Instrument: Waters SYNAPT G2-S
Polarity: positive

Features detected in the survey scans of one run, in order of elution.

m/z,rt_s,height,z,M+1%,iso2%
811.577,846,7.1e2,-,-,-
871.610,846,6.9e2,-,-,-
736.604,846,6.7e2,-,-,-
1007.687,846,6.4e2,-,-,-
967.653,846,5.4e2,-,-,-
705.504,848,1.2e3,-,-,-
938.658,848,1.1e3,-,-,-
829.575,848,1.1e3,-,-,-
719.516,848,1.0e3,-,-,-
787.585,848,1.0e3,-,-,-
883.693,848,9.5e2,1,78,-
738.621,848,8.3e2,-,-,-
687.516,848,8.3e2,-,-,-
912.638,848,8.2e2,-,-,-
736.560,848,8.2e2,-,-,-
946.763,848,8.0e2,-,-,-
684.572,848,7.9e2,-,-,-
932.712,848,7.7e2,-,-,-
644.520,848,7.3e2,-,-,-
836.656,848,7.2e2,-,-,-
799.596,848,7.0e2,-,-,-
791.568,848,6.4e2,-,-,-
898.669,848,6.2e2,-,-,-
834.600,848,5.6e2,-,-,-
749.530,848,5.4e2,-,-,-
383.329,850,3.7e3,-,-,-
715.488,850,3.7e3,-,-,-
735.527,850,3.3e3,1,43,-
689.472,850,2.5e3,1,42,-
789.561,850,1.9e3,-,-,-
913.646,850,1.8e3,-,-,-
760.557,850,1.7e3,-,-,-
801.558,850,1.6e3,-,-,-
956.661,850,1.5e3,-,-,-
717.505,850,1.5e3,1,64,-
983.685,850,1.5e3,-,-,-
444.381,850,1.4e3,-,-,-
967.712,850,1.3e3,-,-,-
754.614,850,1.3e3,-,-,-
968.697,850,1.2e3,-,-,-
708.558,850,1.1e3,-,-,-
717.542,850,1.1e3,-,-,-
969.725,850,9.9e2,-,-,-
764.635,850,9.9e2,-,-,-
721.541,850,9.8e2,-,-,-
979.659,850,9.1e2,-,-,-
797.533,850,8.7e2,-,-,-
762.531,850,8.5e2,-,-,-
722.595,850,8.3e2,-,-,-
860.606,850,7.5e2,-,-,-
693.523,850,7.2e2,-,-,-
953.732,850,6.7e2,-,-,-
789.613,850,6.6e2,-,-,-
781.594,850,6.5e2,-,-,-
855.662,850,6.0e2,1,74,-
505.180,850,5.6e2,-,-,-
565.564,850,5.6e2,-,-,-
657.482,852,3.1e4,1,40,15
631.466,852,2.2e4,1,39,16
939.656,852,2.8e3,1,61,-
785.565,852,2.2e3,1,57,-
719.529,852,1.9e3,-,-,-
632.631,852,1.9e3,-,-,-
599.440,852,1.8e3,1,47,-
759.548,852,1.6e3,-,-,-
721.557,852,1.5e3,-,-,-
691.496,852,1.4e3,-,-,-
338.340,852,1.3e3,-,-,-
946.716,852,1.2e3,1,39,-
956.670,852,1.2e3,-,-,-
743.518,852,1.1e3,-,-,-
606.542,852,1.1e3,-,-,-
605.429,852,1.0e3,-,-,-
825.559,852,1.0e3,-,-,-
663.452,852,1.0e3,-,-,-
857.583,852,1.0e3,-,-,-
696.569,852,9.8e2,-,-,-
710.588,852,9.8e2,1,57,-
944.665,852,8.6e2,-,-,-
812.604,852,8.2e2,-,-,-
741.505,852,7.6e2,-,-,-
744.581,852,7.4e2,-,-,-
887.630,852,7.3e2,-,-,-
683.495,852,7.3e2,-,-,-
803.580,852,6.6e2,-,-,-
536.161,852,6.6e2,-,-,-
667.523,852,6.4e2,-,-,-
925.658,852,6.3e2,-,-,-
922.672,852,5.6e2,-,-,-
615.492,854,2.0e4,-,-,-
733.512,854,2.2e3,-,-,-
370.353,854,1.9e3,-,-,-
915.662,854,1.7e3,-,-,-
799.543,854,1.3e3,-,-,-
811.544,854,1.2e3,-,-,-
929.641,854,1.1e3,1,54,-
828.579,854,1.0e3,-,-,-
707.494,854,9.5e2,-,-,-
783.566,854,8.4e2,-,-,-
483.366,854,7.5e2,-,-,-
999.687,854,6.7e2,-,-,-
457.269,854,5.9e2,-,-,-
618.507,854,5.6e2,-,-,-
731.517,857,1.9e3,1,46,-
716.491,857,1.8e3,-,-,-
813.562,857,1.4e3,-,-,-
182.190,857,1.3e3,-,-,-
691.510,857,1.3e3,-,-,-
769.592,857,1.0e3,-,-,-
971.654,857,8.8e2,-,-,-
850.578,857,6.9e2,-,-,-
721.584,857,6.4e2,-,-,-
841.586,857,6.1e2,-,-,-
941.682,860,4.0e3,-,-,-
939.666,860,3.4e3,-,-,-
911.642,860,1.5e3,-,-,-
705.573,860,1.4e3,-,-,-
703.488,860,1.0e3,-,-,-
645.540,860,9.5e2,-,-,-
854.594,860,8.6e2,-,-,-
672.622,860,8.5e2,-,-,-
839.282,862,1.1e3,-,-,-
761.566,862,1.0e3,-,-,-
718.534,862,9.6e2,-,-,-
917.684,862,9.6e2,-,-,-
943.694,864,3.9e3,-,-,-
827.577,864,2.6e3,-,-,-
928.724,864,1.7e3,-,-,-
969.705,864,1.5e3,-,-,-
1191.791,866,6.2e3,-,-,-
1021.823,866,6.0e3,-,-,-
926.706,866,2.0e3,-,-,-
953.434,868,1.8e4,-,-,-
1021.464,868,1.8e4,-,-,-
953.367,868,1.8e4,-,-,-
894.032,868,1.7e4,-,-,-
953.301,868,1.6e4,-,-,-
893.782,868,1.6e4,-,-,-
1021.393,868,1.5e4,-,-,-
1021.536,868,1.5e4,-,-,-
893.845,868,1.5e4,-,-,-
1021.608,868,1.4e4,-,-,-
953.702,868,1.3e4,-,-,-
953.636,868,1.3e4,-,-,-
953.233,868,1.2e4,3,139,-
1100.193,868,1.2e4,-,-,-
1100.040,868,1.1e4,-,-,-
1021.322,868,1.1e4,-,-,-
1099.963,868,1.0e4,-,-,-
893.719,868,1.0e4,-,-,-
1100.115,868,1.0e4,-,-,-
1100.269,868,9.6e3,-,-,-
1021.249,868,9.3e3,2,83,-
1191.374,868,8.0e3,3,115,-
953.169,868,7.8e3,3,215,-
1099.733,868,7.7e3,-,-,-
953.768,868,7.5e3,-,-,-
1099.807,868,7.2e3,-,-,-
892.843,868,7.2e3,-,-,-
1021.180,868,6.8e3,2,149,-
1191.458,868,5.9e3,-,-,-
892.968,868,5.6e3,-,-,-
1100.347,868,5.6e3,-,-,-
840.266,868,5.5e3,-,-,-
793.637,868,5.4e3,-,-,-
840.323,868,5.3e3,-,-,-
840.503,868,5.1e3,-,-,-
1100.423,868,4.9e3,-,-,-
953.965,868,4.9e3,-,-,-
1021.895,868,4.9e3,-,-,-
1099.658,868,4.3e3,-,-,-
955.300,868,4.2e3,-,-,-
892.719,868,4.2e3,-,-,-
840.618,868,4.2e3,-,-,-
1191.288,868,3.9e3,3,240,-
1191.212,868,3.9e3,3,206,-
952.303,868,3.4e3,-,-,-
929.732,868,2.5e3,-,-,-
952.371,868,2.4e3,-,-,-
98.961,872,3.5e4,-,-,-
139.987,872,2.0e4,-,-,-
100.956,872,1.4e4,-,-,-
141.983,872,7.2e3,-,-,-
841.151,872,5.8e3,-,-,-
840.383,872,5.0e3,-,-,-
840.440,872,4.6e3,-,-,-
896.469,872,4.1e3,-,-,-
893.599,872,3.5e3,-,-,-
953.103,872,3.3e3,-,-,-
840.567,872,3.2e3,-,-,-
843.619,872,3.1e3,-,-,-
842.553,872,3.0e3,-,-,-
895.656,872,2.8e3,-,-,-
794.693,874,8.6e3,-,-,-
894.279,874,6.7e3,-,-,-
793.750,874,6.0e3,-,-,-
793.585,874,5.2e3,3,79,-
794.972,874,5.2e3,-,-,-
752.027,874,4.9e3,-,-,-
793.861,874,4.1e3,-,-,-
